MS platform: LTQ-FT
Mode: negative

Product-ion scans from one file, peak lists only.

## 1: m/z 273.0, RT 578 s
114.9  5, 158.9  100, 199.0  2, 228.9  25

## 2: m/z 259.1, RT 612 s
140.0  1, 145.1  1, 196.1  5, 213.1  100, 231.1  18

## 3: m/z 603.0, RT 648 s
211.0  4, 215.0  2, 241.0  4, 280.1  2, 323.1  100, 329.0  7, 359.0  6, 377.1  9, 380.1  1, 398.0  1, 419.1  5, 423.1  3, 424.2  1, 428.9  17, 441.0  42, 446.8  6, 466.8  59, 467.7  1, 470.1  11, 483.1  27, 488.1  3, 491.1  3, 500.2  1, 518.8  24, 524.0  2, 542.1  2, 560.1  66, 585.2  23

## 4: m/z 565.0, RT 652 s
211.1  2, 323.1  100, 324.1  9, 385.1  2, 390.9  2, 403.1  3, 430.8  2, 482.7  1

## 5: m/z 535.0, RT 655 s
211.1  2, 280.1  1, 323.1  100, 385.2  1, 403.2  2, 450.8  14, 517.2  1

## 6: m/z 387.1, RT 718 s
341.1  100

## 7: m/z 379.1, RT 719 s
215.1  2, 216.0  1, 217.0  7, 341.1  100, 342.2  31, 343.1  10

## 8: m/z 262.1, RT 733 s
96.0  22, 128.1  7, 138.0  4, 140.0  1, 142.0  49, 156.1  3, 158.0  93, 172.0  6, 181.9  1, 188.0  2, 200.0  13, 201.2  3, 202.0  100, 217.9  22, 219.1  4, 244.1  5

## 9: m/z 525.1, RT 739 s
158.0  4, 202.1  8, 218.1  2, 262.1  100

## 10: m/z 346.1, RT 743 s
134.0  2, 150.9  8, 175.0  1, 192.9  7, 211.0  100, 214.1  1, 262.1  11, 303.1  2

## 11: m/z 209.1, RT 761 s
70.9  1, 85.0  9, 87.0  12, 97.0  3, 98.9  6, 111.0  12, 114.9  5, 128.9  100, 141.0  10, 158.9  49, 191.0  2

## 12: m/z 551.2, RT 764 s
209.0  100, 340.8  1
